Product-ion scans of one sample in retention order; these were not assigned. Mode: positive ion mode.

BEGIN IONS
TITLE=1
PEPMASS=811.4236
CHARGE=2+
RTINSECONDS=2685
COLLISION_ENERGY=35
666.2043 110
667.0830 33
680.3705 528
723.0316 145
736.9402 999
737.9832 48
788.4983 219
793.5931 118
1065.4272 35
1066.4984 63
1164.6744 63
1165.6050 170
1166.6198 43
1222.5461 82
END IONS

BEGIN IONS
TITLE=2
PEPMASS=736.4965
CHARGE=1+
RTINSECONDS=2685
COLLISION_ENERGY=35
595.4167 999
680.0670 13
END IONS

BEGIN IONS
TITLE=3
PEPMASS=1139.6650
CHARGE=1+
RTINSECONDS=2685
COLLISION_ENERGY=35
879.4872 12
914.5417 13
1010.5463 39
1053.6176 32
1081.5693 999
1082.5103 35
1111.6639 24
1121.5917 386
1122.6866 16
END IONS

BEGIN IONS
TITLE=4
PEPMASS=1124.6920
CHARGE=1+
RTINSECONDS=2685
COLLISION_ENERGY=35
864.4517 16
899.5300 12
994.6685 16
995.5813 63
1038.6318 44
1062.5472 12
1065.8170 138
1066.5879 999
1067.6699 34
1096.5571 53
1106.5608 301
END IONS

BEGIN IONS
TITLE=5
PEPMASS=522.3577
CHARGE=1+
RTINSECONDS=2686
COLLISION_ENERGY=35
184.0672 311
258.0931 14
504.3637 999
END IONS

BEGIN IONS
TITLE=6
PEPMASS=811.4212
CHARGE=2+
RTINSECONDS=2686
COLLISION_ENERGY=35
666.1204 100
680.2117 587
680.9863 183
722.9636 131
736.7768 999
737.4387 314
788.3056 156
789.1194 99
793.6687 127
1066.4695 111
1164.5259 96
1165.4985 155
1166.5139 50
1222.5747 74
END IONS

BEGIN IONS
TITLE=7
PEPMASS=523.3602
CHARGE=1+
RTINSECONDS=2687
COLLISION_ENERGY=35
184.0457 599
185.0606 73
258.2172 12
504.3384 669
505.3574 999
END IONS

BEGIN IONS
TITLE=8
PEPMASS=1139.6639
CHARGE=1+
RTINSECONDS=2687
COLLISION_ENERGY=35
914.4711 11
1010.5028 47
1053.5997 27
1077.6938 14
1081.5427 999
1082.6154 40
1111.6180 29
1121.5249 381
1122.6981 12
END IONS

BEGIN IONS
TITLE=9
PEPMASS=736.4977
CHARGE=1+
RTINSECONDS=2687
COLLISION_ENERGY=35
595.3663 999
679.9717 26
END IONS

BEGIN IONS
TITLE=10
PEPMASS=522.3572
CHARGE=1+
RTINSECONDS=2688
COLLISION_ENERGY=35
184.0701 313
504.3561 999
END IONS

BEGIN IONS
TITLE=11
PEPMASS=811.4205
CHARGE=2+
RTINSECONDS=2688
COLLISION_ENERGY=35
666.2479 129
679.8946 127
680.5162 455
723.1255 113
727.8920 64
736.7829 999
737.4765 308
788.5250 246
793.6539 78
1066.5391 84
1164.5151 68
1165.5750 185
1166.5618 61
1222.5272 82
END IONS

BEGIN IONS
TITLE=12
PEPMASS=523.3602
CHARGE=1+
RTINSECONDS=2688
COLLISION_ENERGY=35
184.0331 373
185.1164 68
504.4273 224
505.4156 999
END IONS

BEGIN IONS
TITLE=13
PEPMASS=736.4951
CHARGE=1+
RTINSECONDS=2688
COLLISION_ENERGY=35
595.3868 999
680.1756 14
END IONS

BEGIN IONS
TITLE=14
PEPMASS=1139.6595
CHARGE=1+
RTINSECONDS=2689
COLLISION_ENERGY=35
914.4379 15
1010.4604 49
1053.5798 28
1081.5405 999
1082.6068 39
1111.5188 34
1121.5664 387
1122.5159 12
END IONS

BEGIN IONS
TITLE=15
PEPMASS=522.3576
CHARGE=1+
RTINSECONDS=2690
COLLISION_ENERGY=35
184.1500 376
504.3538 999
END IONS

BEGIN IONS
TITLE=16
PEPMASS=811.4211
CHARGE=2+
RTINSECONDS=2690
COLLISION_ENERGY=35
666.2158 143
680.1949 534
680.9059 177
722.8495 176
728.2018 91
736.7541 999
737.4612 375
788.4800 261
794.0645 99
1066.5334 89
1164.6045 102
1165.5610 191
1166.6008 71
1222.5596 83
END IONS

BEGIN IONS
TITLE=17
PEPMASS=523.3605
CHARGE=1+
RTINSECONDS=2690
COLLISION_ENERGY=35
184.0724 380
185.1129 71
374.8876 22
504.3476 241
505.3393 999
END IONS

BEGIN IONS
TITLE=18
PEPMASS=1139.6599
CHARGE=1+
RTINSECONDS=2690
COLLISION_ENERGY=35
879.3845 13
914.4802 13
1010.3866 41
1053.6135 32
1081.5787 999
1082.5629 25
1111.6239 29
1121.5537 412
1122.4690 15
END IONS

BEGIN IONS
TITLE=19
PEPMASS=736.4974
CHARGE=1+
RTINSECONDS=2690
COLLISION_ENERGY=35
595.4338 999
END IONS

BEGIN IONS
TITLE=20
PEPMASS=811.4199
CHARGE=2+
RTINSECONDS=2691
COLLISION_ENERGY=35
666.3955 177
679.8813 111
680.5256 509
722.8860 195
727.9523 64
736.7709 999
737.5183 422
788.5424 243
793.5361 130
1066.5289 82
1164.5300 105
1165.5231 263
1166.5332 82
1222.5892 70
END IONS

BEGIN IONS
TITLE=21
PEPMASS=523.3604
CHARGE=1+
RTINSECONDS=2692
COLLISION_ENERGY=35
184.1640 328
185.0909 101
504.5411 269
505.3975 999
END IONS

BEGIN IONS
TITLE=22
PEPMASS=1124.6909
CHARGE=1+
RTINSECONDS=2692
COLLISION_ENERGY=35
864.4940 19
899.4673 12
994.8000 29
995.6119 65
1037.8237 13
1038.5959 37
1062.1465 10
1062.8542 15
1065.7870 289
1066.6432 999
1067.5862 40
1096.4690 49
1105.8655 62
1106.6346 254
END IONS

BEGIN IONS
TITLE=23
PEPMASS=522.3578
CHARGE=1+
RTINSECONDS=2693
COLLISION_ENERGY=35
184.0372 357
504.3961 999
END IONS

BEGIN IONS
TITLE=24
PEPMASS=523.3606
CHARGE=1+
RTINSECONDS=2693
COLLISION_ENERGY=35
184.0763 401
185.1325 66
504.3848 336
505.4648 999
END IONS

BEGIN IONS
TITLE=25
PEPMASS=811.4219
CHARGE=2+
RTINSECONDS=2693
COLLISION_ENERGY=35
666.2040 115
680.3893 547
722.9022 159
736.9398 999
737.9161 60
788.3334 162
789.0088 75
794.0543 79
802.0666 40
1066.4465 55
1164.4552 42
1165.5081 145
1166.6543 50
1222.5220 62
END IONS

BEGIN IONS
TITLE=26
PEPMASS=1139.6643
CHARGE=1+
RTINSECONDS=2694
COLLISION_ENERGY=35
914.5538 11
1010.4880 36
1053.6069 23
1081.5562 999
1082.6079 25
1111.6794 20
1121.5872 356
1122.6105 11
END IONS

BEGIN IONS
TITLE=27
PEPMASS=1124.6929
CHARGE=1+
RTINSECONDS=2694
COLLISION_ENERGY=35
864.4792 22
899.4886 12
949.6000 11
994.6716 19
995.6292 73
1038.6782 35
1062.5631 16
1065.6516 276
1066.6327 999
1067.6254 40
1096.6007 31
1105.8096 63
1106.6609 234
1107.7677 11
END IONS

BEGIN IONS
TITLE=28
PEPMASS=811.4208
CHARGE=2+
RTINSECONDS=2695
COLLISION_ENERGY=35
666.1991 119
680.3802 524
722.9706 178
728.1635 50
736.9223 999
737.9147 97
788.3333 207
788.9902 62
793.6115 80
802.2658 49
1066.4382 49
1164.6367 69
1165.5341 156
1222.5559 61
END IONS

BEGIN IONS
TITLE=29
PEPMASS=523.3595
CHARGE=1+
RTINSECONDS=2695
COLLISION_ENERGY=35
184.1122 404
185.0996 69
504.3911 456
505.3262 999
END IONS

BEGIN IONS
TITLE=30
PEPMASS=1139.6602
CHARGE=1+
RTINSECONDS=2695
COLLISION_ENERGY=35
914.4259 14
1010.5337 39
1053.5417 28
1081.5737 999
1082.6124 28
1111.6321 30
1121.6082 362
1122.7010 11
END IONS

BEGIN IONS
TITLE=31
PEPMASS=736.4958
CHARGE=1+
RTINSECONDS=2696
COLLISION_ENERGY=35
595.3839 999
680.1208 20
END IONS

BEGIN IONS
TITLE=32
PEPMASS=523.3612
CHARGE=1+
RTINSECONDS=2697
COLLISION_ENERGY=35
184.1159 519
185.0804 67
504.3880 477
505.3445 999
END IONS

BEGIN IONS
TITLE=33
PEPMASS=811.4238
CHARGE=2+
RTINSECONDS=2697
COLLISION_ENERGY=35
666.2882 188
680.4351 636
722.8503 115
728.0479 59
736.4163 206
737.0322 999
737.9842 63
788.3486 164
789.0588 100
793.5930 121
1066.4895 87
1164.4924 91
1165.5476 222
1222.6433 82
END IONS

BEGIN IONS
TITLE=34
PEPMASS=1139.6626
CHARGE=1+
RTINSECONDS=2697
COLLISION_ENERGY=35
914.5352 11
1010.5200 40
1053.5063 24
1081.5266 999
1082.6063 34
1111.5291 26
1121.6165 388
1122.7426 15
END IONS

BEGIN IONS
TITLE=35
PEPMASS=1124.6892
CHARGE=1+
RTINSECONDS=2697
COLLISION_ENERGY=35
864.5591 20
899.5127 18
949.6206 15
994.4656 24
995.6160 73
1037.5874 12
1038.6162 36
1062.6824 11
1065.7942 337
1066.6421 999
1067.6570 21
1096.5637 36
1105.8068 59
1106.6477 260
END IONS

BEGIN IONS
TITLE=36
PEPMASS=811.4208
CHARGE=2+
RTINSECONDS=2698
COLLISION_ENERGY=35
666.2192 97
680.3512 476
722.7776 98
728.1050 53
736.9418 999
737.9208 59
788.2969 104
789.0424 75
793.7256 62
1065.5470 50
1066.5020 61
1164.4692 53
1165.4641 160
1222.5991 68
END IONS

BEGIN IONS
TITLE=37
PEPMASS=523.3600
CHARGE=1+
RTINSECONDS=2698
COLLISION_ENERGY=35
184.1060 429
185.1617 80
504.5054 332
505.4648 999
END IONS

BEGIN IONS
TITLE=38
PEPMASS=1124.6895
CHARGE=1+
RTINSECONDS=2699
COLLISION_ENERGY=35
863.5625 16
864.5172 26
949.6237 23
994.7340 40
995.6250 78
1037.6901 16
1038.7700 42
1062.6743 19
1065.7482 491
1066.6205 999
1067.6011 34
1096.7034 38
1105.6511 104
1106.6021 293
END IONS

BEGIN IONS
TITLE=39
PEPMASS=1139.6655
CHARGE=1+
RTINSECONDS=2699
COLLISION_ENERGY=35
914.6039 12
1010.5182 40
1053.5455 24
1081.5145 999
1082.6410 24
1111.5829 30
1121.5547 371
END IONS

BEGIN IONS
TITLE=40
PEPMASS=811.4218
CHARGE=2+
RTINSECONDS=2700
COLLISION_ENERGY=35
666.1858 99
680.3643 540
722.7887 98
723.4550 40
728.1910 51
736.9732 999
788.5501 197
793.6657 52
794.5623 39
1066.5143 58
1164.4963 60
1165.5356 171
1166.6112 48
1222.4995 70
END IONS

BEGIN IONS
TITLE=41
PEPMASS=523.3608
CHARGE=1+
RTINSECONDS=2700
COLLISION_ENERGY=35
184.0870 262
185.0863 77
505.3018 999
END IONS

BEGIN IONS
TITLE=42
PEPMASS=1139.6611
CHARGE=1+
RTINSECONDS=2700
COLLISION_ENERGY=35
879.3448 14
914.5465 17
1010.4568 46
1053.5306 30
1081.5170 999
1082.5718 32
1111.5845 31
1121.5568 403
1122.6406 16
END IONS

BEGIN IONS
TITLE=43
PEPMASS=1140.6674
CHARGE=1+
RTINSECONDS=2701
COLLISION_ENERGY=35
914.5382 18
1010.4883 35
1011.6067 38
1053.6355 25
1054.5815 29
1081.5701 884
1082.5957 999
1083.6460 18
1111.6036 24
1112.5881 23
1121.5992 343
1122.5955 410
END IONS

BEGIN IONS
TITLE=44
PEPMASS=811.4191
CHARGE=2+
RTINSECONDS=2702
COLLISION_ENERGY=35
666.1815 146
667.0510 63
680.2228 525
680.9078 156
722.8521 127
728.0924 75
736.7800 999
737.5070 411
788.4814 248
793.6202 99
1066.5063 83
1164.7311 125
1165.6016 179
1222.5280 83
END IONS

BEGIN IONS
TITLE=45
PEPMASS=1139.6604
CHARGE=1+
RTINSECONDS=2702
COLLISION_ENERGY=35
879.4109 12
914.4291 10
1010.5033 51
1053.5815 33
1081.5189 999
1082.6375 34
1111.5826 24
1121.6030 396
1122.5869 15
END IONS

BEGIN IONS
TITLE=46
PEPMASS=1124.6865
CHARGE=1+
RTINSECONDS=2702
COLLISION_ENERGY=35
864.5027 20
899.5065 17
994.6066 47
995.6125 64
1037.5588 19
1038.6239 44
1062.7366 16
1065.5944 548
1066.6089 999
1067.5818 27
1095.5623 16
1096.5763 40
1105.7104 124
1106.6475 222
END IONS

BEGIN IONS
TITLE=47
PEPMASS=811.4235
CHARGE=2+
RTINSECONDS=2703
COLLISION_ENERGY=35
666.4703 159
680.2443 457
681.0270 160
722.9245 170
728.2173 58
736.7872 999
737.5369 264
788.5024 185
793.7975 160
801.9333 50
1066.4255 65
1164.5762 88
1165.5330 174
1222.6494 70
END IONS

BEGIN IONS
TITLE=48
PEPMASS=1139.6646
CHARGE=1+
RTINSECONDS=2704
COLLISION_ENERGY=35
879.4150 11
1010.4060 43
1053.5591 25
1081.5205 999
1082.5055 30
1111.5752 26
1121.5618 355
END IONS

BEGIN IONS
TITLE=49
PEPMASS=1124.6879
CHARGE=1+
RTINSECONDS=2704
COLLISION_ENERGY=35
864.4636 25
899.4982 16
949.5483 14
994.5654 17
995.6621 63
1022.5796 13
1038.6547 36
1062.7886 16
1065.7029 214
1066.6179 999
1067.6847 28
1096.6945 30
1105.5676 29
1106.6523 272
END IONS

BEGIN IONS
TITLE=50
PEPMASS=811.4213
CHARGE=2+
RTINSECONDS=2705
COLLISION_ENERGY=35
666.1805 157
680.2985 594
681.0186 122
722.7982 159
736.8022 999
737.6175 260
788.3137 161
788.9967 78
794.0054 89
1066.4706 65
1164.5505 108
1165.5033 209
1166.4930 63
1222.5717 73
END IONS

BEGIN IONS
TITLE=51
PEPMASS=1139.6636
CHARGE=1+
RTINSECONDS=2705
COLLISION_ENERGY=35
879.4622 11
914.4834 13
1010.5322 38
1053.5208 30
1081.5297 999
1082.5361 33
1111.6018 27
1121.5503 380
1122.6729 12
END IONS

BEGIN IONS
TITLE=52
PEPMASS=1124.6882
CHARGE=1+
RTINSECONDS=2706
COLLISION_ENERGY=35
863.6178 12
864.5038 21
899.5126 13
949.5681 12
994.5327 25
995.6570 72
1038.6255 41
1062.8132 19
1065.5784 282
1066.5808 999
1067.5305 34
1096.6279 30
1105.8325 70
1106.6562 238
END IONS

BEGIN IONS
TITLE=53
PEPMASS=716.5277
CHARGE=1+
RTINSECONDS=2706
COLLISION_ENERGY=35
575.4042 999
END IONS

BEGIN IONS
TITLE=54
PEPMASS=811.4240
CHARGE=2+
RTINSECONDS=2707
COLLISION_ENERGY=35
666.1317 109
680.2001 511
680.9511 199
722.8010 145
728.4988 63
736.7780 999
737.4731 302
788.5143 235
793.6828 82
1066.4919 76
1164.4777 73
1165.5050 198
1166.4834 61
1222.5312 83
END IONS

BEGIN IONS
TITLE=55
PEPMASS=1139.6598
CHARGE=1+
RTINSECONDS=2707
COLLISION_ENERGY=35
914.4648 14
1010.4321 39
1053.5422 34
1081.5408 999
1082.6187 26
1111.6182 27
1121.5721 386
1122.5573 16
END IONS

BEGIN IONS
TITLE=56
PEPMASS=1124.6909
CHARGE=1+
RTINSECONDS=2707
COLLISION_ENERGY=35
864.4708 23
899.6436 15
994.4398 29
995.4857 72
1038.7061 29
1062.7593 15
1065.7222 323
1066.6440 999
1067.6385 45
1095.6401 14
1096.6213 41
1105.5948 53
1106.6113 275
END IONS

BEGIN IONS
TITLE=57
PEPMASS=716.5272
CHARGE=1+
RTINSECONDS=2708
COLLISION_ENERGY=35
575.4326 999
END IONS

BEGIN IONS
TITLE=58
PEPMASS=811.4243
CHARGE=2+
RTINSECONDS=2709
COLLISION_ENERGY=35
666.2952 123
679.9272 104
680.5800 473
722.8428 117
736.3022 99
737.0453 999
788.5783 202
793.9843 49
995.4343 39
1066.5210 72
1164.7761 84
1165.5850 116
1166.6012 40
1222.4829 66
END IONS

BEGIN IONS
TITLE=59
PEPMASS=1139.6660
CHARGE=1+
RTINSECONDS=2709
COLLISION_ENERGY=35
914.4130 14
1010.4569 46
1053.5273 27
1081.5707 999
1082.5782 38
1111.6069 33
1121.5670 360
1122.4536 18
END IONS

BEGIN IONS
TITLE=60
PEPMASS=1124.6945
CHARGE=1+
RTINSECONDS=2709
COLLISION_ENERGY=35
863.6145 17
864.5282 25
994.5679 44
995.5978 79
1037.7415 21
1038.7393 43
1062.7585 16
1065.8193 684
1066.6687 999
1067.6722 28
1095.6377 21
1096.5942 41
1105.8317 153
1106.6853 262
END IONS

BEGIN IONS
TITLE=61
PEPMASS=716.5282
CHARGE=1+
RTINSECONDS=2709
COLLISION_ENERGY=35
575.4051 999
END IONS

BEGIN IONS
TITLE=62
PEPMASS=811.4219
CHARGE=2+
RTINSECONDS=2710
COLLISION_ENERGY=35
666.2286 125
680.2545 504
680.9656 159
722.8284 133
727.9592 64
736.7383 999
737.4909 342
788.5167 206
793.5937 108
1066.4170 77
1164.4407 95
1165.4552 190
1166.4915 59
1222.4908 86
END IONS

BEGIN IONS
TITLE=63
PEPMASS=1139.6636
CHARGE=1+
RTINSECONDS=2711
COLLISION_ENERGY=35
914.3960 11
1010.5059 41
1053.5955 34
1081.5314 999
1082.5605 21
1111.5242 28
1121.5417 392
1122.5342 10
END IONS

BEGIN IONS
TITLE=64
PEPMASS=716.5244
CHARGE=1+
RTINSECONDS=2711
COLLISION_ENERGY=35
575.4565 999
END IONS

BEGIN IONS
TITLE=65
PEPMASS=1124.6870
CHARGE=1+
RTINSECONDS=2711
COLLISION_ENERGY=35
864.5656 18
899.6556 11
994.5608 14
995.6066 71
1038.7334 42
1062.6422 13
1065.7284 197
1066.6069 999
1067.6741 30
1096.5686 42
1105.7852 36
1106.5935 226
END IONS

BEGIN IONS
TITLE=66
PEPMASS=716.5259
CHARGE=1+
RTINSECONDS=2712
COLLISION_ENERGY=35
575.3982 999
END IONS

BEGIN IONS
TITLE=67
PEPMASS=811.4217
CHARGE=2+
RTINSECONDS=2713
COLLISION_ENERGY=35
666.1954 113
680.2586 353
680.9828 99
722.7736 91
723.4691 52
736.9188 999
737.9125 54
788.3188 123
789.0222 69
793.6505 87
1066.5814 51
1164.6096 92
1165.5829 118
1222.5586 73
END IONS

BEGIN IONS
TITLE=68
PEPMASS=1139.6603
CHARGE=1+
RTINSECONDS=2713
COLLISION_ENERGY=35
914.5524 16
1010.5017 37
1053.4681 21
1081.5417 999
1082.5667 29
1111.6558 24
1121.5737 349
1122.5988 13
END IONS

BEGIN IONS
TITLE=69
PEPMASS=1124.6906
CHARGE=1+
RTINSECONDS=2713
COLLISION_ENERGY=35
863.6365 13
864.5490 22
899.6327 12
949.6597 11
994.9211 21
995.7111 75
1038.6965 42
1062.7621 28
1065.9298 164
1066.6503 999
1067.6287 54
1096.6294 47
1106.6411 256
END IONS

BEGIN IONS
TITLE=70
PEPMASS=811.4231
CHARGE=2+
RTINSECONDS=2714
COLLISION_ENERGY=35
666.2562 116
680.3778 617
722.8810 101
736.7949 999
737.4476 342
788.5479 238
793.6854 90
794.4207 51
1065.5033 55
1066.4978 72
1164.7202 89
1165.5521 152
1166.5223 78
1222.5126 98
END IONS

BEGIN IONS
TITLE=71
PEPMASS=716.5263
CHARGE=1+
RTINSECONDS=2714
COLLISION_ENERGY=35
575.3679 999
END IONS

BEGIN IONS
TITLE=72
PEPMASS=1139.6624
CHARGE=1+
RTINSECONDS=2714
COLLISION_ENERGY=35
914.5245 15
1010.5576 42
1053.5623 26
1081.5212 999
1082.5938 25
1111.7625 21
1121.5166 380
1122.6617 12
END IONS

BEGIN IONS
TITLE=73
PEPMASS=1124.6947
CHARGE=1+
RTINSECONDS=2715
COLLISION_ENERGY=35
863.4171 12
864.5353 21
899.4919 17
994.6725 27
995.5853 68
1038.6438 43
1062.7435 17
1065.5835 192
1066.5974 999
1067.5724 37
1096.7327 33
1105.7175 47
1106.6008 236
END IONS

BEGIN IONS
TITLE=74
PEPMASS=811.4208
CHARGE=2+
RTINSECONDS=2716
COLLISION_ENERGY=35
666.4515 175
680.3745 722
723.0754 146
736.8033 999
737.4581 341
788.4899 260
793.6826 139
802.0690 61
1065.5482 52
1066.4601 90
1164.3699 92
1165.4680 188
1166.5276 66
1222.5139 97
END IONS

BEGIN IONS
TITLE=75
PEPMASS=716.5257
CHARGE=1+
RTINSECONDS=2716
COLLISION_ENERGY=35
575.4548 999
END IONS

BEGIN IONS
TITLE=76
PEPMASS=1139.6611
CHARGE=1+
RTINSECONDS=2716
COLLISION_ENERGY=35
879.4767 11
914.4967 13
1010.5225 33
1053.6089 34
1077.6862 11
1081.5452 999
1082.6040 33
1111.7109 26
1121.5957 385
END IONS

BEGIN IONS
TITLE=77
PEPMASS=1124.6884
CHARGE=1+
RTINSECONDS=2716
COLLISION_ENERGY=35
864.4927 21
899.6184 15
949.6899 13
994.5493 27
995.5790 73
1038.6272 43
1062.7479 15
1065.5338 266
1066.5928 999
1067.5215 39
1095.6694 15
1096.6958 45
1105.8035 65
1106.6571 237
END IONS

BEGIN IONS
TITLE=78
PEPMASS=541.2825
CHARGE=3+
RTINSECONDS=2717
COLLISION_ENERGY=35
456.2523 11
474.8950 16
481.9161 14
491.3316 109
497.7161 27
498.3571 11
509.7391 88
525.5499 65
582.7993 16
626.3370 15
680.0596 61
736.5042 999
737.3688 21
END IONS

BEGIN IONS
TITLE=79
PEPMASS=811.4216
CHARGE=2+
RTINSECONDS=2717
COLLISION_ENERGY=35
666.2123 159
680.2285 505
680.9246 216
722.9931 192
728.1713 89
736.7699 999
737.4686 410
788.5287 220
793.9363 87
1066.4972 86
1164.6921 88
1165.6521 169
1221.6304 53
1222.5692 105
END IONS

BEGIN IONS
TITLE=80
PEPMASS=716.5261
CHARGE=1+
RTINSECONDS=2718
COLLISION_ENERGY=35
575.4167 999
END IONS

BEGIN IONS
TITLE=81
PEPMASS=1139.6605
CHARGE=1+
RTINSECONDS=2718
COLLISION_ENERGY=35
1010.4958 46
1053.5366 35
1081.5490 999
1082.6405 31
1111.6628 33
1121.6000 393
END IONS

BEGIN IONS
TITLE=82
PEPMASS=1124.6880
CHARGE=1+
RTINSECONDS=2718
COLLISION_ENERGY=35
864.5402 22
899.5872 11
949.5587 12
994.7574 33
995.6228 71
1037.8787 16
1038.6932 35
1062.6354 18
1065.7666 329
1066.6487 999
1067.6030 23
1096.6216 38
1105.8287 69
1106.6226 247
END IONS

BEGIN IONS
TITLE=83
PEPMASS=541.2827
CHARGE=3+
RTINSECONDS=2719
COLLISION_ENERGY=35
456.2722 18
482.1695 12
491.3588 130
497.8823 45
509.6961 87
525.7314 51
582.6652 12
626.2214 16
679.8032 24
727.9515 13
736.4664 999
737.3909 24
808.4568 12
1221.5912 11
END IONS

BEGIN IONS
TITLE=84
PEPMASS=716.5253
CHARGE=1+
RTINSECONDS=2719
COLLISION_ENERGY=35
575.4003 999
END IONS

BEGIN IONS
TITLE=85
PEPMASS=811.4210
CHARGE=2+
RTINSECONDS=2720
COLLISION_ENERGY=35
666.4828 98
680.2815 414
680.9765 71
722.9130 89
728.0989 38
736.9459 999
788.3831 132
789.0737 57
793.7291 56
1066.4868 60
1164.5466 79
1165.5754 127
1166.5342 39
1222.5001 63
END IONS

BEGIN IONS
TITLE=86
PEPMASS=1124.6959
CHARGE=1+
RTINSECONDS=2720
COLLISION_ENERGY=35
864.5031 19
899.5383 15
949.6586 12
994.6975 21
995.5848 66
1038.5588 51
1062.6921 12
1065.5999 184
1066.6031 999
1067.6328 47
1096.6135 40
1105.8401 55
1106.6400 242
1107.6008 14
END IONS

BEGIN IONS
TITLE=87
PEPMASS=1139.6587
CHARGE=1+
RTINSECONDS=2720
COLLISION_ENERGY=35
879.4960 10
914.5564 17
1010.5117 41
1053.5962 26
1081.5664 999
1082.6260 25
1111.5421 27
1121.5898 352
1122.6370 12
END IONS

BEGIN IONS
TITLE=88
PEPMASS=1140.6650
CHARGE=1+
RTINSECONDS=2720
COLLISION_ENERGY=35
914.4487 17
1010.5309 44
1011.5901 33
1053.5698 31
1054.6754 32
1081.6067 999
1082.5620 944
1083.5891 15
1111.5286 26
1112.5652 24
1121.5762 360
1122.5288 397
END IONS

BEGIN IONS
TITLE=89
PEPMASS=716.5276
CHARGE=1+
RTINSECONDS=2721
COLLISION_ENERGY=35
575.4499 999
END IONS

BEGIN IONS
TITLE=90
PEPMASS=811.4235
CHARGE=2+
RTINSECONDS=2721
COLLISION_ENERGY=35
666.5430 168
680.2451 522
681.0576 155
723.0202 206
727.8742 57
736.7886 999
737.4531 355
788.5279 270
793.6772 96
1066.5146 73
1164.5662 99
1165.5226 182
1166.5117 81
1222.5208 92
END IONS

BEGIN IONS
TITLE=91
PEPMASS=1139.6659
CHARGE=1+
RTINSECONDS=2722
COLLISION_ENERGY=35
914.4851 17
1010.4846 38
1053.5980 35
1081.5621 999
1082.5781 25
1111.6779 30
1121.6041 415
1122.6873 10
END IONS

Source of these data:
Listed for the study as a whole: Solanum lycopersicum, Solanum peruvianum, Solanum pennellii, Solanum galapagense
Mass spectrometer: LTQ-FT (Thermo Fisher Scientific)
Sample: organism: Solanum pimpinellifolium; cultivar: LA1589; tissue: fruit
Data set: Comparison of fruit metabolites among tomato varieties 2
